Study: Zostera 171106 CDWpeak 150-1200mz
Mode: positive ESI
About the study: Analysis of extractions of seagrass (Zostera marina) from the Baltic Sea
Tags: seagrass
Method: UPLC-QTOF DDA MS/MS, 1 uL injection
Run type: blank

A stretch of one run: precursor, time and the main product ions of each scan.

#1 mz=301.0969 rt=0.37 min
**major (above 50% of base peak)** 217.860, 258.888, 263.867
**moderate (10-50%)** 172.856, 218.864, 262.859, 262.875, 267.959, 283.053, 285.169

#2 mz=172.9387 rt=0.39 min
**major (above 50% of base peak)** 158.003, 158.961
**moderate (10-50%)** 154.969, 155.970
**minor (below 10%)** 153.935, 154.993, 156.924, 156.971, 158.999, 159.009

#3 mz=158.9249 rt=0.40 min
**major (above 50% of base peak)** 153.071, 158.925

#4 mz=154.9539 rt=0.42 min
**major (above 50% of base peak)** 152.070

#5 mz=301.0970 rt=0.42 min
**major (above 50% of base peak)** 268.949, 282.032, 283.035
**moderate (10-50%)** 182.963, 218.913, 222.910, 222.946, 284.029
**minor (below 10%)** 168.052, 285.029

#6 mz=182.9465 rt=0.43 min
**major (above 50% of base peak)** 168.050
**minor (below 10%)** 152.036, 153.030, 164.816, 165.065, 167.014, 167.023, 167.996, 169.045, 169.056

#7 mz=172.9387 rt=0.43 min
**major (above 50% of base peak)** 158.002, 158.962
**moderate (10-50%)** 156.016, 158.009
**minor (below 10%)** 154.964, 155.042, 155.965, 155.974, 156.007, 156.965

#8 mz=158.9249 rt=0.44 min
**major (above 50% of base peak)** 153.999
**moderate (10-50%)** 152.064

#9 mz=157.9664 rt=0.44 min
**major (above 50% of base peak)** 155.893

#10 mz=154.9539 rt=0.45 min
**major (above 50% of base peak)** 154.991, 155.144
**moderate (10-50%)** 153.997

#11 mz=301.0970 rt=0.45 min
**major (above 50% of base peak)** 236.904
**moderate (10-50%)** 172.865, 186.896, 186.905, 217.859, 236.912, 258.946, 263.903, 268.985, 284.059

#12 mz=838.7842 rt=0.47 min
**major (above 50% of base peak)** 226.951
**moderate (10-50%)** 242.924, 294.935, 362.928, 362.944, 430.927
**minor (below 10%)** 158.966, 301.214, 568.833, 572.809

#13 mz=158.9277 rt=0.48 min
**major (above 50% of base peak)** 158.097
**moderate (10-50%)** 158.003, 158.963
**minor (below 10%)** 158.045, 158.154, 158.954, 159.053, 159.093, 159.104, 159.117

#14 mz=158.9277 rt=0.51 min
**major (above 50% of base peak)** 156.078, 157.087

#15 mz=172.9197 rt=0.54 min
**major (above 50% of base peak)** 157.999, 158.006, 158.960
**minor (below 10%)** 155.043, 155.978, 159.044, 159.077, 159.108

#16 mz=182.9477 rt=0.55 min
**major (above 50% of base peak)** 165.114, 166.054, 167.016, 168.977
**moderate (10-50%)** 150.935, 159.971, 166.899, 168.025

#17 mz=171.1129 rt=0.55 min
**major (above 50% of base peak)** 155.970
**moderate (10-50%)** 151.982, 152.115, 152.958, 154.964, 155.080, 156.968, 168.206, 171.115

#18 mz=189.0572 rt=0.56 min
**major (above 50% of base peak)** 172.958, 172.977
**moderate (10-50%)** 150.052, 150.927, 154.964, 170.937, 172.949, 173.959, 174.954
**minor (below 10%)** 150.972

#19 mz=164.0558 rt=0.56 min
**major (above 50% of base peak)** 149.983, 150.053, 154.066, 160.923

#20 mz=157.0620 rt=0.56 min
**major (above 50% of base peak)** 157.047
**moderate (10-50%)** 157.061, 157.090, 157.101, 157.116
**minor (below 10%)** 155.971, 155.978, 155.989, 156.054, 156.076

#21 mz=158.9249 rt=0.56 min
**major (above 50% of base peak)** 158.096
**moderate (10-50%)** 158.004, 158.959, 159.098
**minor (below 10%)** 158.030, 158.047, 158.969, 159.007, 159.014, 159.114

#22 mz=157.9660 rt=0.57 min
**major (above 50% of base peak)** 158.003, 158.096
**moderate (10-50%)** 157.046, 157.086, 157.103
**minor (below 10%)** 157.056, 157.078, 158.039, 158.049, 158.059

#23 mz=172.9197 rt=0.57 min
**major (above 50% of base peak)** 158.002
**moderate (10-50%)** 154.988, 158.012, 158.961
**minor (below 10%)** 153.954, 154.964, 155.025, 155.978, 156.970, 159.006

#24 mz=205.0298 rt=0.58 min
**major (above 50% of base peak)** 163.017, 166.959
**moderate (10-50%)** 156.983, 163.007, 167.976, 168.048, 173.043, 186.953, 187.978, 188.055

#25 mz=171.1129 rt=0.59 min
**major (above 50% of base peak)** 155.974
**moderate (10-50%)** 152.037, 152.953, 154.965, 156.924, 156.968
**minor (below 10%)** 154.018, 154.957, 156.979, 168.975

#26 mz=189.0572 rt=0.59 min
**major (above 50% of base peak)** 172.976
**moderate (10-50%)** 170.938, 172.955
**minor (below 10%)** 150.978, 151.950, 151.978, 156.958, 158.003, 169.975, 170.984

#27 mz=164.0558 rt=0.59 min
**major (above 50% of base peak)** 150.025, 150.083

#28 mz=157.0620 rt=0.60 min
**major (above 50% of base peak)** 157.104
**moderate (10-50%)** 157.041, 157.049, 157.115
**minor (below 10%)** 155.978, 156.055, 156.075, 156.971, 156.995, 157.141

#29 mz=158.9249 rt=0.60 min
**major (above 50% of base peak)** 158.002, 158.096, 158.961
**moderate (10-50%)** 159.100
**minor (below 10%)** 158.048, 158.144, 158.154, 159.081, 159.092, 159.116

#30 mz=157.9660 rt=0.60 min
**major (above 50% of base peak)** 157.107, 158.001, 158.096
**moderate (10-50%)** 157.048, 158.011
**minor (below 10%)** 157.086, 158.055, 158.069, 158.148, 158.159

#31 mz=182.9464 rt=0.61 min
**major (above 50% of base peak)** 163.996, 167.011, 168.056
**moderate (10-50%)** 157.805, 164.062, 167.163, 167.972, 168.039, 169.003, 182.948

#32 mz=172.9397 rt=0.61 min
**major (above 50% of base peak)** 158.003
**moderate (10-50%)** 158.962
**minor (below 10%)** 154.003, 154.968, 155.970, 155.983, 156.919, 156.965, 156.974, 157.966

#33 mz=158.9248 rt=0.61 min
**major (above 50% of base peak)** 158.003, 158.095, 158.961
**moderate (10-50%)** 159.097, 159.115
**minor (below 10%)** 158.154, 158.999, 159.005, 159.064, 159.077

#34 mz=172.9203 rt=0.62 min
**major (above 50% of base peak)** 158.002
**moderate (10-50%)** 158.961
**minor (below 10%)** 154.970, 154.986, 155.036, 155.970, 155.999, 156.966, 158.101, 159.002

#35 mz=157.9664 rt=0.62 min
**major (above 50% of base peak)** 155.021

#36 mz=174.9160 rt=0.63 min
**major (above 50% of base peak)** 158.003
**moderate (10-50%)** 158.961
**minor (below 10%)** 154.997, 155.963, 155.972, 156.050, 156.977, 159.001, 159.964, 159.999

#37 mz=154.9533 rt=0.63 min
**major (above 50% of base peak)** 154.990, 155.088
**moderate (10-50%)** 154.000, 154.059, 154.090, 154.971, 154.982, 155.053
**minor (below 10%)** 153.964, 154.082

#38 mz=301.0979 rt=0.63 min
**major (above 50% of base peak)** 217.863, 220.866, 229.109, 258.887
**moderate (10-50%)** 172.865, 218.875, 230.112, 243.820, 263.860, 264.000

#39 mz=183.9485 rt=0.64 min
**major (above 50% of base peak)** 168.981
**moderate (10-50%)** 152.037, 152.981, 153.987, 155.976, 164.968, 166.054, 166.966, 167.006, 178.992

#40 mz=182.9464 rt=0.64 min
**major (above 50% of base peak)** 151.033, 159.969, 165.043, 165.053, 166.060, 166.959, 178.186, 178.993
**moderate (10-50%)** 176.173, 180.786

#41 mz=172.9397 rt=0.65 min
**major (above 50% of base peak)** 158.002
**moderate (10-50%)** 158.960
**minor (below 10%)** 154.966, 154.981, 155.971, 156.968, 158.038, 158.970, 159.006, 159.026

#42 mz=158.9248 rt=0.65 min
**major (above 50% of base peak)** 155.098

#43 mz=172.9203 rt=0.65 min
**major (above 50% of base peak)** 158.002
**moderate (10-50%)** 158.962
**minor (below 10%)** 153.955, 153.982, 154.967, 154.995, 155.973, 158.956, 159.007, 159.112

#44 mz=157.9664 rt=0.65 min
**major (above 50% of base peak)** 158.003, 158.095
**moderate (10-50%)** 157.049
**minor (below 10%)** 157.038, 157.084, 157.101, 158.041, 158.115, 158.157, 158.206

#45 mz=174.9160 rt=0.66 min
**major (above 50% of base peak)** 158.002
**moderate (10-50%)** 158.961
**minor (below 10%)** 151.936, 155.974, 156.965, 159.002, 159.012, 159.971, 160.004, 164.032

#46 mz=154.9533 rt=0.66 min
**major (above 50% of base peak)** 154.990
**minor (below 10%)** 154.087, 154.133, 154.922, 154.954, 155.037, 155.052, 155.124, 155.144, 155.153

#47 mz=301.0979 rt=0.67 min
**major (above 50% of base peak)** 217.862
**moderate (10-50%)** 170.863, 173.871, 217.849, 220.860, 229.097, 263.867, 264.888, 268.980, 285.170

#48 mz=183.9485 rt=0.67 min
**major (above 50% of base peak)** 166.046, 167.015, 168.983
**moderate (10-50%)** 155.031, 166.972, 168.061, 169.046, 169.989, 171.091, 177.004

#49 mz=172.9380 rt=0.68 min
**major (above 50% of base peak)** 158.003
**moderate (10-50%)** 158.965
**minor (below 10%)** 149.993, 154.968, 154.986, 155.971, 155.979, 156.054, 156.963, 158.955

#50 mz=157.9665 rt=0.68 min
**major (above 50% of base peak)** 158.003, 158.097
**minor (below 10%)** 156.966, 157.041, 157.050, 157.089, 157.100, 157.110, 158.048, 158.154

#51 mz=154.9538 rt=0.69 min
**major (above 50% of base peak)** 153.068

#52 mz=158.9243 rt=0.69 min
**major (above 50% of base peak)** 158.001, 158.096
**moderate (10-50%)** 159.116
**minor (below 10%)** 157.919, 158.071, 158.961, 159.008, 159.100, 159.107, 159.122

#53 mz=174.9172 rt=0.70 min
**major (above 50% of base peak)** 158.003
**moderate (10-50%)** 158.961
**minor (below 10%)** 153.963, 155.970, 155.978, 156.963, 156.970, 158.999, 159.009, 159.968

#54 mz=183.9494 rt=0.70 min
**major (above 50% of base peak)** 168.981
**moderate (10-50%)** 151.952, 156.942, 159.967, 160.011, 165.033, 166.963, 167.015, 168.033, 170.037

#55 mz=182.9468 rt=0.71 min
**major (above 50% of base peak)** 167.011, 167.019
**moderate (10-50%)** 151.939, 166.037, 166.955, 166.993, 167.069, 168.046, 172.116, 173.831

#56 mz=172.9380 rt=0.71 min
**major (above 50% of base peak)** 158.002
**moderate (10-50%)** 154.970, 158.962
**minor (below 10%)** 153.949, 154.961, 155.985, 156.964, 156.972, 159.003, 159.116

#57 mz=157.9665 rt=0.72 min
**major (above 50% of base peak)** 155.973

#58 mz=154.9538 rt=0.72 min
**major (above 50% of base peak)** 150.052

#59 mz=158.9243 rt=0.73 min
**major (above 50% of base peak)** 158.003, 158.096
**moderate (10-50%)** 158.960, 159.099, 159.116
**minor (below 10%)** 158.049, 158.119, 158.151, 159.001, 159.059

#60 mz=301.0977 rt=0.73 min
**major (above 50% of base peak)** 217.863
**moderate (10-50%)** 217.851, 218.870, 258.882, 258.893, 263.862, 263.872, 282.052, 285.170, 286.184

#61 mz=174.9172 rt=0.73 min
**major (above 50% of base peak)** 158.004, 158.962
**minor (below 10%)** 155.973, 156.136, 156.959, 156.969, 156.983, 159.013, 160.003, 160.012

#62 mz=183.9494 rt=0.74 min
**major (above 50% of base peak)** 167.012
**moderate (10-50%)** 153.952, 153.963, 159.084, 166.957, 168.978, 168.992, 169.978, 175.921, 176.014

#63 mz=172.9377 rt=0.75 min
**major (above 50% of base peak)** 158.002
**moderate (10-50%)** 154.963, 158.960
**minor (below 10%)** 154.986, 155.970, 156.966, 156.978, 156.987, 158.097, 159.002

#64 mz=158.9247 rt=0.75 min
**major (above 50% of base peak)** 158.002, 158.095
**moderate (10-50%)** 158.960
**minor (below 10%)** 158.046, 159.013, 159.050, 159.069, 159.080, 159.100, 159.117

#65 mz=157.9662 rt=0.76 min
**major (above 50% of base peak)** 158.003, 158.095
**moderate (10-50%)** 157.046
**minor (below 10%)** 157.102, 157.133, 157.184, 158.049, 158.125, 158.150, 158.161

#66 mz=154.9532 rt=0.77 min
**major (above 50% of base peak)** 154.990
**moderate (10-50%)** 154.967, 155.091, 155.158
**minor (below 10%)** 153.996, 154.003, 154.014, 154.083, 154.096, 155.083

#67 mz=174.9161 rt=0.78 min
**major (above 50% of base peak)** 158.003
**moderate (10-50%)** 155.973, 158.961
**minor (below 10%)** 156.022, 156.924, 156.982, 159.004, 159.013, 159.111, 159.964

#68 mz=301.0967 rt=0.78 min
**major (above 50% of base peak)** 174.881, 217.853, 217.865, 218.871, 262.856, 263.861
**moderate (10-50%)** 172.855, 215.866, 256.901, 258.886

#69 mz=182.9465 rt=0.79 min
**major (above 50% of base peak)** 166.959, 177.211
**moderate (10-50%)** 156.888, 163.799, 168.111, 168.974, 168.991, 178.998, 179.992, 182.950

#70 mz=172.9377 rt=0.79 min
**major (above 50% of base peak)** 158.003
**moderate (10-50%)** 154.965, 155.974, 158.960
**minor (below 10%)** 153.949, 155.984, 156.966, 156.986, 159.011, 159.116

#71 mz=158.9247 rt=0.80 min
**major (above 50% of base peak)** 155.973

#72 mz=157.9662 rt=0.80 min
**major (above 50% of base peak)** 158.003, 158.096
**moderate (10-50%)** 157.048
**minor (below 10%)** 156.954, 156.984, 157.077, 157.082, 157.091, 158.040, 158.155

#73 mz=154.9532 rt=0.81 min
**major (above 50% of base peak)** 154.985, 154.995
**moderate (10-50%)** 153.960, 153.999, 154.049, 154.057, 155.089
**minor (below 10%)** 154.014, 155.067, 155.118

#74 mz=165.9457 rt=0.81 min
**major (above 50% of base peak)** 155.974
**moderate (10-50%)** 149.983, 151.033, 153.986
**minor (below 10%)** 151.015, 151.953, 151.979, 152.043, 153.921

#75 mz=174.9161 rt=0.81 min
**major (above 50% of base peak)** 158.003, 158.961
**minor (below 10%)** 154.998, 155.975, 156.926, 156.960, 156.969, 159.001, 159.115, 159.961

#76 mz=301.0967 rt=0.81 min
**major (above 50% of base peak)** 217.860, 263.865
**moderate (10-50%)** 172.865, 215.868, 242.877, 256.888, 258.886, 262.868, 282.061, 285.104

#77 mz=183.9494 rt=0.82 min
**major (above 50% of base peak)** 165.035, 166.960, 179.005
**moderate (10-50%)** 152.985, 153.960, 166.100, 166.979, 168.051, 168.995, 179.991

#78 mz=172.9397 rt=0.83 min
**major (above 50% of base peak)** 158.003
**moderate (10-50%)** 154.967, 158.960
**minor (below 10%)** 153.961, 154.991, 155.969, 155.979, 156.961, 157.981, 159.011

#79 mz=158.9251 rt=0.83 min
**major (above 50% of base peak)** 158.003, 158.096
**moderate (10-50%)** 158.959, 159.114
**minor (below 10%)** 158.058, 159.008, 159.078, 159.091, 159.104, 159.158

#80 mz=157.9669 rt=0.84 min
**major (above 50% of base peak)** 158.002, 158.096
**moderate (10-50%)** 157.046
**minor (below 10%)** 156.974, 157.078, 157.093, 157.137, 158.063, 158.159, 158.191

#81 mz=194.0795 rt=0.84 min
**major (above 50% of base peak)** 155.976
**moderate (10-50%)** 151.950, 152.963, 153.948, 154.967, 154.984, 156.924, 156.969, 176.998, 179.987

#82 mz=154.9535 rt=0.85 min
**major (above 50% of base peak)** 154.988
**moderate (10-50%)** 153.957, 155.085
**minor (below 10%)** 153.949, 153.990, 153.997, 154.044, 154.076, 155.076, 155.104

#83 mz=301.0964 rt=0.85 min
**major (above 50% of base peak)** 217.863, 263.862
**moderate (10-50%)** 172.863, 201.862, 212.951, 215.863, 217.849, 243.808, 258.884, 285.177

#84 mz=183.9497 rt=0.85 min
**major (above 50% of base peak)** 166.958, 167.011, 168.045, 178.997
**moderate (10-50%)** 156.976, 166.946, 168.057, 172.012, 174.966, 178.988

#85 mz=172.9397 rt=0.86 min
**major (above 50% of base peak)** 158.002, 158.961
**moderate (10-50%)** 155.974
**minor (below 10%)** 153.965, 154.967, 154.991, 156.924, 156.962, 156.970, 159.008

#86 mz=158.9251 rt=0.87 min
**major (above 50% of base peak)** 157.084

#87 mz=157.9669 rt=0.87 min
**major (above 50% of base peak)** 158.003, 158.098
**moderate (10-50%)** 157.048, 158.090
**minor (below 10%)** 156.968, 156.976, 157.097, 157.957, 158.126, 158.151

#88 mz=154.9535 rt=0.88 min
**major (above 50% of base peak)** 154.988
**moderate (10-50%)** 155.065
**minor (below 10%)** 153.877, 153.998, 154.089, 155.085

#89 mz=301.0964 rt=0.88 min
**major (above 50% of base peak)** 217.861
**moderate (10-50%)** 174.879, 216.865, 217.848, 218.866, 219.939, 260.983, 262.867, 263.856, 266.893

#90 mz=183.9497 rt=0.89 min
**major (above 50% of base peak)** 153.978, 165.097, 167.012, 168.058, 169.990, 175.101
**moderate (10-50%)** 153.955, 164.947, 165.042, 169.064

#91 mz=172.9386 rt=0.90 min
**major (above 50% of base peak)** 158.003
**moderate (10-50%)** 154.963, 158.964
**minor (below 10%)** 154.984, 154.993, 155.964, 155.974, 156.962, 156.973, 159.006

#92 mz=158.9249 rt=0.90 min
**major (above 50% of base peak)** 158.001, 158.096
**moderate (10-50%)** 158.962
**minor (below 10%)** 158.154, 159.002, 159.077, 159.100, 159.113, 159.123, 159.137

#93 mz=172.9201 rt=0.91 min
**major (above 50% of base peak)** 158.002
**moderate (10-50%)** 154.964, 158.961
**minor (below 10%)** 153.956, 154.987, 155.072, 155.968, 155.977, 156.965, 159.008

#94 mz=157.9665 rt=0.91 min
**major (above 50% of base peak)** 155.061

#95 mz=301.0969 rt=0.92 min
**major (above 50% of base peak)** 217.861, 258.885, 262.856
**moderate (10-50%)** 173.862, 202.002, 214.859, 215.862, 215.876, 262.873, 263.869

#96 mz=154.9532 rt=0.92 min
**major (above 50% of base peak)** 154.990
**moderate (10-50%)** 153.959, 155.091
**minor (below 10%)** 153.988, 154.079, 154.958, 155.067, 155.103, 155.117, 155.142

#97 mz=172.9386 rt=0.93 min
**major (above 50% of base peak)** 158.001, 158.962
**moderate (10-50%)** 154.966
**minor (below 10%)** 154.956, 154.977, 154.995, 155.962, 156.015, 156.967, 160.102

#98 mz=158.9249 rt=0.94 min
**major (above 50% of base peak)** 158.003, 158.095
**moderate (10-50%)** 158.108, 158.962, 159.099
**minor (below 10%)** 158.157, 159.001, 159.054, 159.115, 159.150

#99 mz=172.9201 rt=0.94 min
**major (above 50% of base peak)** 158.002
**moderate (10-50%)** 154.967, 158.960
**minor (below 10%)** 154.986, 154.993, 155.972, 156.956, 156.968, 159.003, 168.852

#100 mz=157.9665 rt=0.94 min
**major (above 50% of base peak)** 158.003, 158.097
**moderate (10-50%)** 157.048
**minor (below 10%)** 156.959, 156.969, 157.105, 158.047, 158.121, 158.149, 158.157

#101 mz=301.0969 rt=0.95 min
**major (above 50% of base peak)** 217.860, 263.860, 263.870
**moderate (10-50%)** 173.872, 215.860, 217.853, 218.865, 245.010, 258.893, 262.863

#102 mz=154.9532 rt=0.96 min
**major (above 50% of base peak)** 154.986, 154.994
**moderate (10-50%)** 153.996, 154.012, 154.045, 154.081, 154.969, 155.006, 155.083, 155.090

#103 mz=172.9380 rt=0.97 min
**major (above 50% of base peak)** 158.003
**moderate (10-50%)** 158.962
**minor (below 10%)** 154.968, 155.973, 156.921, 156.926, 156.961, 156.971, 159.114, 165.934

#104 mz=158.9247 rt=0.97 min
**major (above 50% of base peak)** 158.002, 158.098
**moderate (10-50%)** 158.089, 158.959, 158.967, 159.100
**minor (below 10%)** 158.157, 159.012, 159.112, 159.124

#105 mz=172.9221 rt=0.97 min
**major (above 50% of base peak)** 158.002, 158.961
**minor (below 10%)** 154.963, 154.972, 154.984, 154.992, 155.973, 156.039, 156.971, 159.077

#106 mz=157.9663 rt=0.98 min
**major (above 50% of base peak)** 158.002, 158.097
**moderate (10-50%)** 157.047
**minor (below 10%)** 157.016, 157.088, 157.102, 158.148, 158.165

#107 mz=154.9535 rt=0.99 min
**major (above 50% of base peak)** 154.989
**moderate (10-50%)** 154.001, 155.087
**minor (below 10%)** 153.962, 154.080, 154.118, 154.967, 155.054, 155.122, 155.152

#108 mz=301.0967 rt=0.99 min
**major (above 50% of base peak)** 217.860, 262.858
**moderate (10-50%)** 173.869, 215.856, 215.866, 217.851, 218.865, 263.864, 263.874, 268.985

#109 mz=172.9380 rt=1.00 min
**major (above 50% of base peak)** 158.002
**moderate (10-50%)** 154.967, 158.962
**minor (below 10%)** 152.928, 153.950, 155.976, 156.963, 159.004, 159.015, 159.082

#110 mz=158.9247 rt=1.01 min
**major (above 50% of base peak)** 158.002, 158.096
**moderate (10-50%)** 158.961, 159.099
**minor (below 10%)** 158.049, 159.000, 159.010, 159.074, 159.117, 159.160

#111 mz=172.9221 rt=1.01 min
**major (above 50% of base peak)** 158.003
**moderate (10-50%)** 158.962
**minor (below 10%)** 154.962, 154.971, 154.982, 154.991, 155.975, 156.973, 158.027, 158.998

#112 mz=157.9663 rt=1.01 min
**major (above 50% of base peak)** 158.002, 158.096
**moderate (10-50%)** 157.046
**minor (below 10%)** 156.964, 156.970, 157.065, 157.106, 158.054, 158.119, 158.153

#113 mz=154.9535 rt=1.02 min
**major (above 50% of base peak)** 152.066

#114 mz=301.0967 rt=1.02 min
**major (above 50% of base peak)** 217.858, 263.862
**moderate (10-50%)** 222.864, 226.879, 258.884, 260.874, 262.860, 262.869, 267.002, 270.973

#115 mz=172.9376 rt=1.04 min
**major (above 50% of base peak)** 158.004
**moderate (10-50%)** 157.997, 158.961
**minor (below 10%)** 153.991, 154.990, 155.971, 156.921, 156.964, 156.974, 158.951

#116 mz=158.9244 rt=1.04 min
**major (above 50% of base peak)** 156.082, 157.089

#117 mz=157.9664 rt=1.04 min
**major (above 50% of base peak)** 158.002, 158.096
**moderate (10-50%)** 157.045, 157.052
**minor (below 10%)** 157.035, 157.070, 157.976, 158.042, 158.067, 158.160

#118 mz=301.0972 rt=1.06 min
**major (above 50% of base peak)** 217.861
**moderate (10-50%)** 172.867, 173.876, 215.868, 218.868, 261.877, 262.849, 262.859, 263.867, 266.897
